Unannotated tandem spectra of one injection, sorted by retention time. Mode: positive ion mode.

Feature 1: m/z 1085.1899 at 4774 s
1068.3159, 100.0
1067.2372, 49.6
1028.2900, 6.8
1050.2241, 6.7
966.6762, 6.3
1055.4821, 6.2
980.0515, 6.2
552.5125, 5.9
1039.1631, 5.4
685.8492, 5.1
802.7769, 5.0
1068.9167, 4.8
255.3002, 4.5
605.6099, 4.4

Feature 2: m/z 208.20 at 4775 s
191.1616, 100.0
166.9749, 55.7
149.1337, 29.1
139.1689, 13.3
152.0601, 8.1
138.1835, 6.5
148.0275, 3.8

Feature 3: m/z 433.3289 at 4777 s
289.1427, 100.0
275.0891, 93.1
141.0915, 88.2
127.0825, 66.3
85.0947, 45.2
293.1837, 27.1
307.1328, 26.5
149.0976, 22.2
415.2343, 10.1
320.9937, 9.5
322.9737, 5.8
416.0584, 3.9

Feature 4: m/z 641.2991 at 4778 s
624.1668, 100.0
267.2912, 50.7
340.1355, 15.3
623.0288, 9.1
524.7487, 5.7
510.6854, 4.3

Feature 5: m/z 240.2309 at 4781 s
100.1235, 100.0
181.9702, 99.6
194.2099, 82.5
223.1324, 39.3
222.1330, 36.5
169.1425, 23.3
195.1782, 14.7
72.0884, 14.2
206.2610, 12.9
208.2526, 12.1
199.9319, 10.3
155.1703, 9.0
134.0982, 8.6
125.1311, 7.7

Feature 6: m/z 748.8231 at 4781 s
594.6515, 100.0
184.0725, 11.0
576.6411, 10.5
282.3140, 3.4
338.3762, 3.3

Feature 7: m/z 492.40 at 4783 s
447.3188, 100.0
475.4053, 50.7
474.4012, 46.0
434.3593, 43.5
456.7858, 14.2
464.7789, 13.9
168.0587, 12.4
180.1212, 11.5
337.3680, 11.5
392.4298, 10.9
220.2252, 10.6
446.2997, 9.4
204.2078, 9.4
285.0321, 8.6

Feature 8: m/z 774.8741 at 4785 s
774.8762, 100.0
775.2278, 0.7
774.5761, 0.6
775.1611, 0.6
775.0963, 0.6
774.6365, 0.6
774.5101, 0.6
775.2929, 0.6
775.3585, 0.5
774.4453, 0.5

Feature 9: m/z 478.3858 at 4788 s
460.3096, 100.0
461.3195, 83.6
102.1075, 26.6
433.3689, 23.3
443.4474, 21.7
419.3768, 13.7
422.4527, 12.8
420.3635, 12.1
403.3707, 10.4
209.2537, 10.0
168.0650, 9.3
349.3588, 8.8
415.1838, 8.5
421.0566, 8.2

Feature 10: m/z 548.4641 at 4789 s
530.3679, 100.0
490.3445, 94.5
531.3331, 46.7
532.0509, 20.9
513.5904, 16.6
178.9653, 16.3
491.2870, 16.3
528.2416, 15.2
512.5672, 15.1
489.4116, 12.8
462.7097, 12.4
503.5255, 10.2
423.8533, 9.1
363.3794, 8.8

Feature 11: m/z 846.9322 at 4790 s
356.3873, 100.0
846.9315, 55.2
184.0726, 17.7
338.3758, 3.9

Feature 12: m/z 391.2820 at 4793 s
149.0094, 100.0
279.1294, 89.3
113.0992, 27.4
167.0246, 19.1
261.0350, 16.6
71.0447, 13.8

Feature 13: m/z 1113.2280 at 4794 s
1096.2141, 100.0
1095.0420, 15.2
1051.7083, 5.0
1053.5941, 4.5

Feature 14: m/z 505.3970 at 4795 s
487.5141, 100.0
447.3024, 43.0
488.5331, 34.7
449.8095, 25.3
463.1793, 20.2
224.9301, 14.5
489.5276, 13.4
435.4778, 12.8
240.2490, 11.6
445.4202, 11.2
319.8012, 11.1
406.4546, 10.8
279.3113, 10.6
339.2279, 10.6

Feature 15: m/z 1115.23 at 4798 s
1098.3645, 100.0
1096.7599, 31.0
1097.6040, 25.5
981.8628, 10.0
1080.4557, 9.8
863.7838, 7.2
1037.6243, 7.1
1086.0515, 6.4
634.8544, 5.3
783.9201, 5.3
1106.6926, 5.0
1001.9498, 4.7
513.0836, 4.4
914.9795, 4.4

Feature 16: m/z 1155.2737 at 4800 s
1138.2471, 100.0
1137.3192, 45.4
1120.7616, 16.7
927.0738, 13.1
650.8132, 11.0
989.2202, 10.2
1119.5375, 10.2
910.1362, 10.2
1048.4126, 9.4
1104.2050, 8.8
1125.4785, 8.8
362.3386, 7.9
771.1255, 7.9
747.1364, 7.7

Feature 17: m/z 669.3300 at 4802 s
652.1917, 100.0
295.2521, 80.1
552.6866, 38.6
340.0927, 31.3
650.8489, 11.1
283.2910, 3.2
610.4698, 3.2

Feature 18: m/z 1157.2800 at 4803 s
1140.3794, 100.0
844.9787, 28.4
309.8020, 21.8
1135.2651, 20.0
1117.5190, 19.6
1098.1021, 18.8
368.2492, 18.5
1139.1895, 17.7
1127.7484, 15.5
1121.0504, 14.6
1072.5115, 14.3
548.5485, 14.0
1053.6639, 14.0
669.7438, 13.3

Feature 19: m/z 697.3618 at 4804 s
680.1570, 100.0
323.3731, 83.6
305.3702, 22.3
340.0064, 20.9
580.6733, 17.5
678.9265, 15.2
552.6331, 9.1
311.3728, 6.9
680.8417, 3.3
209.1570, 3.2
284.1094, 3.1
599.6359, 3.1

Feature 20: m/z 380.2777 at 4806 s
362.3796, 100.0
363.3127, 81.8
321.3622, 23.4
352.1447, 23.2
323.1171, 16.3
224.1077, 13.8
363.9561, 13.3
164.1679, 13.2
320.6548, 13.2
324.2574, 12.7
312.7942, 12.1
336.2892, 11.9
294.3582, 10.3
338.3309, 9.9

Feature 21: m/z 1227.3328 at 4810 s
1210.4758, 100.0
1209.2915, 4.1

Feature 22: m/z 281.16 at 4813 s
151.0273, 100.0
150.0262, 91.4
149.0230, 73.6
254.7604, 18.5
145.0661, 13.5
95.9366, 12.1

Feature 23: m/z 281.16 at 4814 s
207.1230, 100.0
206.1742, 51.4
263.2556, 18.0
205.2285, 17.7
151.1329, 17.3
150.0412, 11.8
149.1232, 9.4
264.3135, 9.1
239.1982, 3.8
254.2421, 3.3

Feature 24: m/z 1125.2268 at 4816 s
1108.3727, 100.0
1107.2051, 38.6
1090.3319, 28.9
1089.3389, 8.5
1051.3337, 5.8
967.1718, 5.7
838.3454, 5.4
1040.9146, 5.1
913.8947, 5.0
807.7545, 4.8
814.1669, 4.5
518.5999, 4.4
633.8047, 4.3
831.0920, 4.3

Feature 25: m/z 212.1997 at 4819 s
195.1894, 100.0
72.0548, 92.9
152.1991, 65.1
194.0307, 54.2
166.1528, 34.6
171.1306, 10.5
150.1576, 8.9
170.2056, 8.3
142.0781, 8.3
154.1018, 7.9
113.0373, 7.3
164.1520, 5.9
137.1588, 5.8
183.1428, 3.5

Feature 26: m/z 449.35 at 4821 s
291.1987, 100.0
141.1364, 99.6
142.1460, 82.7
290.2142, 74.4
85.1071, 48.1
308.3734, 43.3
289.2260, 32.5
99.1295, 30.1
309.2732, 29.3
143.0916, 19.8
431.4929, 19.0
100.1211, 18.2
150.1320, 8.7
307.3162, 6.8

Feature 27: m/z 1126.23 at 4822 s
1110.1528, 100.0
1108.9686, 35.1
1092.3450, 30.5
853.0574, 7.9
773.0173, 6.5
689.6950, 5.1
1081.7062, 5.0
541.3530, 5.0
917.7565, 4.9
467.6777, 4.8
1001.1376, 4.8
1063.1958, 4.7
999.2803, 4.4
672.8624, 4.0

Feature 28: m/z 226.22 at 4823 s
208.1564, 100.0
166.1685, 31.6
209.2657, 30.8
164.1922, 23.6
167.1134, 18.1
57.9604, 17.4
138.1547, 15.7
185.1388, 12.8
155.1887, 10.5
186.1013, 9.3
127.1123, 9.0
165.1259, 6.5
184.1427, 6.2
168.0252, 5.8

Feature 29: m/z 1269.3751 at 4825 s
1253.3401, 100.0
1252.4529, 8.4
839.8994, 4.5
1235.4456, 4.4
1267.0654, 3.3
779.8049, 3.0

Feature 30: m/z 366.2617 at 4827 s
309.1147, 100.0
349.4343, 49.4
348.2592, 47.8
340.0617, 40.2
330.3712, 17.1
293.3515, 10.1
308.3355, 8.9
279.1859, 7.8
334.3556, 7.7
306.2962, 7.7
346.8812, 6.2
195.0785, 5.3
310.2697, 4.7
265.2916, 4.6

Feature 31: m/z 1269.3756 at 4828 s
1252.5876, 100.0
1251.7396, 50.7
1234.4442, 8.9
720.5635, 3.9
1211.6235, 3.8
905.0974, 3.8
1216.5781, 3.8

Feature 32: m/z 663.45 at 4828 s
551.3259, 100.0
495.2632, 63.1
607.3879, 52.6
663.4496, 11.3
439.2018, 3.6

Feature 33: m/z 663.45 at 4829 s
607.4341, 100.0
551.4242, 13.8
646.8003, 12.9

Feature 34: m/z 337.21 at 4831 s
320.3577, 100.0
277.2091, 71.7
245.2654, 44.2
167.1872, 23.5
266.1831, 22.7
149.1848, 21.7
211.1842, 20.6
273.1448, 19.3
293.1098, 16.2
183.2375, 15.6
249.1421, 15.0
275.3169, 11.5
157.1057, 10.4
179.1226, 10.2

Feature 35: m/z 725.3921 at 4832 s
608.7844, 100.0
351.3979, 70.3
708.5576, 37.7
707.8640, 27.9
364.3324, 24.9
365.3253, 23.5
339.9578, 18.9
666.5662, 12.8
717.1118, 8.0
362.3349, 7.6
361.4041, 6.4
580.7300, 5.6
627.5972, 5.3
706.8754, 5.1

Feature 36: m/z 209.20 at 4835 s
149.0244, 100.0
191.1391, 83.1
167.0482, 56.9
166.1481, 3.6

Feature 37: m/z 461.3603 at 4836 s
289.1206, 100.0
141.1036, 79.6
155.1913, 66.4
303.2085, 64.6
99.0775, 56.7
85.0940, 44.8
307.2553, 39.0
321.1819, 33.2
148.9855, 10.7
113.0722, 8.1
403.2875, 5.2
443.2489, 4.6
167.0305, 3.0

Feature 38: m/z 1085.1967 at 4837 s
1068.2573, 100.0
1067.2964, 44.8
1056.3318, 10.1
1025.7904, 6.7
1068.9128, 6.6
1049.1326, 5.3
1000.3794, 4.2
502.8219, 3.4
850.2173, 3.4
645.6912, 3.4
311.2957, 3.2
353.4188, 3.1
828.1218, 3.1
579.3403, 3.0

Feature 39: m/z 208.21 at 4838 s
167.0438, 100.0
149.0327, 76.6
139.1343, 59.5
191.0097, 48.7
100.1392, 34.8
153.1751, 30.6
87.1135, 14.5
167.9939, 14.0
152.1067, 8.0

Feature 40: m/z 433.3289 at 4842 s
275.0584, 100.0
289.0906, 93.4
141.1240, 82.2
127.1213, 67.5
293.1655, 27.8
307.3046, 26.0
99.1336, 23.1
148.9740, 19.8
415.4378, 6.4
321.0052, 5.8
416.4374, 5.4
322.9129, 5.2
287.8904, 3.5

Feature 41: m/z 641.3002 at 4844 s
624.0950, 100.0
267.2483, 51.4
340.0333, 18.5
622.7649, 7.3
524.5980, 6.0
583.4811, 5.8
249.2584, 4.1

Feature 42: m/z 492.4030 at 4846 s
447.3479, 100.0
474.4748, 83.3
475.3704, 48.9
434.4057, 30.5
433.1788, 24.8
458.4016, 17.0
484.1692, 15.6
456.3622, 15.5
432.4139, 14.6
319.2902, 12.5
317.8136, 11.2
381.1858, 10.2
351.9111, 9.8
235.1842, 8.7

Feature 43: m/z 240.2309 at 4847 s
100.1086, 100.0
182.1555, 80.9
222.2220, 80.1
194.2240, 74.6
181.1939, 69.4
223.2375, 63.0
208.2266, 25.0
206.2177, 21.9
170.1626, 15.5
136.1777, 11.1
205.1505, 10.6
155.1338, 9.2
178.1068, 6.4
210.2534, 4.0

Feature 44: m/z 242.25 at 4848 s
182.0172, 100.0
184.1555, 90.9
196.1457, 34.5
183.0975, 29.6
224.2086, 24.2
225.2505, 19.1
200.1086, 9.9
86.0369, 9.1
226.1560, 5.3
140.1050, 3.2
129.0943, 3.1

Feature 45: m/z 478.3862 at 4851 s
419.8510, 100.0
102.1274, 44.2
360.8366, 39.8
167.9929, 39.3
304.9023, 25.2
322.9147, 22.3
103.1307, 8.8
447.4669, 7.5
132.0695, 5.9
157.9173, 5.7
460.1763, 5.7
276.8152, 5.7
460.2081, 5.6
276.8339, 5.4

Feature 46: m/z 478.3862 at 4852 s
461.4135, 100.0
460.4151, 90.6
420.2037, 36.8
380.3676, 25.9
421.4151, 19.1
370.8514, 15.5
240.2671, 13.3
172.1837, 12.7
267.2990, 12.6
442.3789, 12.4
430.4102, 10.9
391.2960, 9.6
419.2896, 9.5
470.2085, 9.3

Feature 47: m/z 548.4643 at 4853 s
531.4616, 100.0
490.4666, 74.2
530.5573, 46.0
489.3257, 19.8
264.3067, 15.3
412.7704, 12.0
532.4498, 11.9
488.2732, 11.5
461.4370, 11.5
324.3250, 11.1
513.5267, 11.0
436.1797, 10.5
380.3660, 8.8
540.3614, 8.6

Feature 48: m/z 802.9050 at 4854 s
802.9073, 100.0
184.0731, 0.5

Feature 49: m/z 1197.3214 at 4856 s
1180.4064, 100.0
1179.4552, 73.2
1099.2803, 23.3
1167.3005, 19.5
680.6870, 19.5
561.4381, 17.0
371.2690, 16.6
1147.5872, 15.9
1139.4733, 15.8
662.2230, 15.0
1141.3328, 14.2
1149.1403, 13.5
355.4232, 12.7
1136.6501, 12.2

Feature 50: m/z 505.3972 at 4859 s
487.4178, 100.0
497.4414, 60.5
488.3536, 36.0
447.1613, 25.7
477.8411, 19.0
445.2722, 18.5
346.6714, 14.5
489.3373, 13.9
411.3730, 11.4
475.3304, 11.3
463.9692, 11.1
179.1830, 10.5
217.1593, 9.6
309.1673, 9.3

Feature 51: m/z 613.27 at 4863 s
596.0372, 100.0
239.2945, 38.5
339.9683, 23.1
358.1808, 10.9
357.1303, 9.3
594.9304, 8.6
359.1203, 4.8
356.1088, 4.4
553.4543, 3.8
554.5446, 3.5

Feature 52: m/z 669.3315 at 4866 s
652.2269, 100.0
295.2372, 69.0
552.6705, 29.9
340.0287, 27.6
650.9346, 8.8
311.3470, 6.8
277.2472, 4.3
642.0396, 3.4

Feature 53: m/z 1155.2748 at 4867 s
1138.4575, 100.0
1095.9615, 38.8
1103.7383, 27.6
1119.3151, 23.4
1137.5306, 22.6
979.9708, 20.2
632.8679, 15.8
847.9479, 15.2
1118.4022, 15.2
971.1306, 15.1
1109.3800, 14.2
450.5163, 12.9
821.7899, 12.4
1125.4336, 11.5

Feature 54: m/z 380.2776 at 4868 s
362.3173, 100.0
363.1897, 62.5
268.1848, 59.1
321.2617, 51.8
297.0431, 44.1
344.3395, 26.1
246.1417, 25.0
294.2160, 24.3
309.1961, 22.2
372.0412, 21.2
224.2760, 19.7
322.2141, 19.5
300.1910, 16.6
324.4002, 16.1

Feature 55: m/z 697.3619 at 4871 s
323.2629, 100.0
680.4692, 77.9
580.6917, 56.5
679.7667, 30.1
339.9657, 22.8
305.3006, 14.5
311.3607, 10.9
678.6701, 8.2
552.6957, 7.6
566.6458, 5.2
549.7003, 4.7
640.3982, 3.8
165.2083, 3.2

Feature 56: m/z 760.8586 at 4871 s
760.8600, 100.0
184.0729, 20.1
284.3306, 1.0

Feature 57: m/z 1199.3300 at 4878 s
1181.9677, 100.0
1182.6909, 66.2
1153.4609, 43.1
788.7542, 28.5
1138.7543, 24.6
1149.6770, 21.9
938.3992, 19.6
586.6967, 17.1
870.7621, 15.6
1095.7463, 14.1
520.3303, 11.6
530.5143, 10.8
297.2768, 9.4
1136.5840, 9.1

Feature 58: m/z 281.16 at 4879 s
151.0276, 100.0
150.0260, 96.7
149.0227, 76.2
160.7998, 12.8
226.8250, 11.9
203.7583, 11.3

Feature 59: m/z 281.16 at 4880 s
207.1476, 100.0
206.1221, 44.2
205.1368, 36.5
263.2660, 22.3
150.9794, 19.0
149.1021, 13.2
150.0716, 12.3
245.2791, 6.7
221.1120, 5.6
264.1950, 3.9

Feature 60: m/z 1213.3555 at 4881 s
1195.2012, 100.0
716.7020, 81.3
437.3943, 81.0
1167.4666, 73.0
632.9426, 66.9
1197.0183, 65.9
1196.1809, 58.1
1178.5486, 56.9
1028.8916, 56.5
1063.8022, 48.1
1129.2009, 46.7
1097.7402, 45.3
617.1166, 41.9
875.8235, 30.1

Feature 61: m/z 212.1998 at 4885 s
194.2301, 100.0
141.1154, 81.3
58.0127, 63.3
195.2197, 49.2
169.1645, 44.6
155.1788, 44.1
152.1085, 41.7
100.1125, 34.7
166.1809, 30.9
171.0829, 11.3
150.1243, 11.1
124.1528, 10.7
112.0929, 9.7
142.0410, 8.5

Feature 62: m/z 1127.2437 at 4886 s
1110.3152, 100.0
1109.2976, 54.6
1092.2942, 11.3
857.8828, 8.8
787.9329, 8.5
1049.9639, 8.2
1084.2837, 8.1
635.9221, 7.7
984.3264, 7.2
970.8571, 7.0
756.5102, 6.8
642.4273, 6.1
732.7656, 6.0
736.5585, 6.0

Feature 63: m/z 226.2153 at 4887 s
226.2166, 100.0
208.2166, 79.4
180.2298, 67.4
166.2018, 49.4
209.2319, 35.4
185.0468, 28.7
164.1662, 23.8
58.0002, 23.0
167.1570, 15.8
155.1134, 15.2
138.1618, 14.1
193.1202, 12.7
184.0949, 11.8
194.2158, 9.5

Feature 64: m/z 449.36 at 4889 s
290.1409, 100.0
291.1471, 91.3
141.0529, 83.4
142.1011, 72.0
85.0675, 45.9
309.1754, 39.0
289.1514, 35.6
99.1024, 31.2
308.2054, 28.1
86.1161, 18.3
431.4696, 17.9
100.1387, 12.4
307.2765, 10.8
150.1106, 10.7

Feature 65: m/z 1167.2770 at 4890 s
1151.5115, 100.0
1150.4491, 48.7
1133.6448, 40.8
830.0638, 37.5
871.3455, 28.1
898.2458, 27.6
566.7661, 26.7
1145.3726, 24.2
1029.2976, 24.0
663.8334, 22.6
1110.5062, 22.0
872.2589, 20.1
463.6800, 15.1
1134.3390, 14.6

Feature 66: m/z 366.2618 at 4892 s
309.0976, 100.0
349.3979, 77.5
348.7430, 43.1
340.1560, 26.1
237.2667, 21.9
282.3505, 21.7
240.1905, 19.0
313.3334, 16.2
190.1954, 15.4
281.3199, 14.9
324.2380, 13.6
307.1710, 13.6
292.2609, 12.7
88.1055, 12.4

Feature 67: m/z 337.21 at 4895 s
319.3938, 100.0
301.2413, 20.8
320.2461, 15.8
227.2141, 13.7
244.0797, 10.8
310.2459, 10.6
279.1050, 9.6
135.1729, 9.3
318.6759, 8.6
127.1338, 8.4
97.0027, 8.2
263.2638, 7.8
249.2959, 7.7
321.3458, 7.3

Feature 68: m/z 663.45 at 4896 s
607.3745, 100.0
551.3306, 13.7
646.8529, 12.4

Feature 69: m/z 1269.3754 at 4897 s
1253.5194, 100.0
1252.8727, 13.1

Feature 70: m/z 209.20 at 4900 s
149.0226, 100.0
191.0201, 85.5
167.0579, 52.7
139.1576, 9.6
182.2005, 8.6

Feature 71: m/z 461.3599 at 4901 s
289.1167, 100.0
303.0826, 89.7
141.0839, 83.4
155.1424, 68.0
99.0844, 54.0
307.1036, 40.4
321.2459, 29.5
149.0760, 10.7
113.1437, 7.7
443.3946, 5.0
301.3385, 3.2

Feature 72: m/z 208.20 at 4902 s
100.1115, 100.0
182.1901, 79.2

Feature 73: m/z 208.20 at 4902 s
167.1433, 100.0
149.1638, 76.6
191.1876, 61.5
152.1622, 33.6
180.2260, 30.9
147.9578, 18.1
121.8873, 8.8
173.1583, 8.4

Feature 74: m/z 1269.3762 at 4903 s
1252.4497, 100.0
1251.2982, 3.5

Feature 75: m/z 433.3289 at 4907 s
289.0989, 100.0
275.2083, 90.6
127.0829, 80.9
141.1370, 79.3
85.0649, 49.3
293.1415, 31.5
307.2241, 22.0
149.1225, 21.1
416.3584, 8.0
320.8876, 7.4
322.9698, 4.7
375.2882, 3.1
154.0391, 3.1

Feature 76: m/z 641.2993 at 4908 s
624.2424, 100.0
267.1862, 61.0
622.8530, 20.6
339.9969, 19.5
524.6961, 7.0
249.2787, 5.0

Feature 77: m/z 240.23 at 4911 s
181.1732, 100.0
182.0821, 82.8
223.2554, 67.4
194.1788, 64.3
222.1471, 59.7
141.1331, 43.0
183.1842, 23.8
72.0770, 20.3
152.1268, 15.3
178.1958, 13.4
151.1255, 10.0
178.9779, 7.6
206.1180, 7.1
153.1100, 5.8

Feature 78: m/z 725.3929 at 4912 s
608.7344, 100.0
351.3616, 80.1
708.5394, 38.0
364.2946, 28.5
365.3374, 23.1
707.9012, 23.0
666.6804, 19.6
707.2930, 17.9
340.2392, 17.7
333.3729, 11.9
362.2957, 10.4
594.9092, 7.7
361.3862, 6.8
627.7419, 6.6

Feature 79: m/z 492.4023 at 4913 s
447.4362, 100.0
474.4531, 80.6
484.0069, 26.3
434.2951, 17.6
475.4052, 17.1
435.2654, 13.1
483.2357, 11.2
436.3469, 11.1
139.0273, 10.9
433.2370, 9.2
358.8427, 7.8
457.3267, 7.8
295.1775, 7.7
196.1182, 7.3

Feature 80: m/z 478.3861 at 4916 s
419.8501, 100.0
360.8375, 39.5
167.9926, 29.2
304.9033, 25.3
102.1272, 25.0
322.9133, 16.7
103.1302, 7.2
438.2564, 5.8
474.5650, 5.6
426.2338, 5.4
105.1120, 5.2
244.8397, 5.2
315.9994, 5.1
97.0274, 4.9

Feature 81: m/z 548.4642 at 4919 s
531.4592, 100.0
490.4727, 70.8
530.5942, 51.3
540.8942, 23.0
475.5102, 16.7
489.4804, 16.7
488.4273, 15.9
474.3124, 14.4
513.4848, 12.0
306.2305, 11.1
472.4526, 10.8
216.1932, 10.5
179.1832, 9.8
436.3549, 9.6

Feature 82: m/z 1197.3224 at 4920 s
1180.4897, 100.0
1168.8274, 55.4
926.3322, 55.3
887.1978, 46.8
1138.5776, 40.7
1082.3881, 34.6
1102.3007, 34.1
1058.3190, 31.9
1137.7388, 31.7
615.4603, 31.5
311.3476, 30.6
1181.2808, 28.5
749.0365, 27.9
348.2535, 23.2

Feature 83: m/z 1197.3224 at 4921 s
1179.3909, 100.0
1180.3325, 55.3
1182.3596, 33.5
1166.4037, 18.8
447.7534, 16.9
928.9249, 13.6
336.2761, 13.2
829.1717, 10.7
379.4244, 10.5
407.4479, 10.5
781.7802, 9.5
1096.7495, 8.6
846.0565, 8.6
947.0823, 7.0

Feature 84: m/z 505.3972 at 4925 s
487.4670, 100.0
393.1216, 47.9
488.3351, 47.8
497.4777, 31.5
496.7294, 30.7
431.4832, 23.5
463.4400, 16.1
448.2708, 13.8
444.4879, 11.7
446.8043, 11.6
321.3852, 11.5
459.9344, 11.4
447.4354, 10.1
425.1664, 9.4

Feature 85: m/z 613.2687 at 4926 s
596.2306, 100.0
239.2417, 19.9
340.1378, 15.3
594.8931, 11.3
356.1094, 10.4
358.1511, 9.9
553.3871, 5.9
604.5297, 3.8
355.0302, 3.1

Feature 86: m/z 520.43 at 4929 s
502.5810, 100.0
503.4965, 54.0
461.3649, 10.7
367.1302, 8.8
460.4134, 5.4
477.6773, 4.6
282.3496, 4.5
265.3082, 4.4
463.4129, 3.1

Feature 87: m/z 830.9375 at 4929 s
830.9394, 100.0
184.0730, 1.2

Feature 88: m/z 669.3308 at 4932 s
652.3783, 100.0
295.2598, 88.7
552.7258, 36.6
340.1158, 29.2
651.5969, 24.5
283.2389, 4.5
436.2719, 3.8
568.9747, 3.4
277.2972, 3.3

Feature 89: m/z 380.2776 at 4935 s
362.4299, 100.0
363.4156, 39.0
322.0792, 38.2
344.3268, 31.4
320.3285, 30.4
295.2901, 20.9
293.8395, 20.4
321.2604, 19.9
323.3496, 18.0
268.3053, 18.0
279.2165, 14.8
282.7135, 13.1
285.1155, 12.7
324.2819, 11.4

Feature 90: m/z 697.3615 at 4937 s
323.3186, 100.0
680.1717, 72.2
340.0940, 29.7
580.8043, 26.5
311.2898, 12.4
679.1110, 7.6
552.5756, 6.4
638.6235, 3.7
298.2379, 3.4
662.4748, 3.1

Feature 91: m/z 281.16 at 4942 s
150.0264, 100.0
151.0275, 89.6
149.0229, 76.4
157.0686, 13.4
246.2334, 11.5
128.0328, 11.5
137.0705, 11.0
256.1540, 9.7

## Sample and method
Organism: Homo sapiens
Mass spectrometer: LTQ Orbitrap Velos
This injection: time: 24 h; extract: MPLEx chloroform phase (lipids); material: primary human microvascular endothelial cells; method: lipidomics, positive mode, HSS T3 column, LTQ Orbitrap Velos; treatment: mock infection
Data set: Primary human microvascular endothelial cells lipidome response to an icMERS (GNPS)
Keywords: omics, lipidomics, MERS-CoV
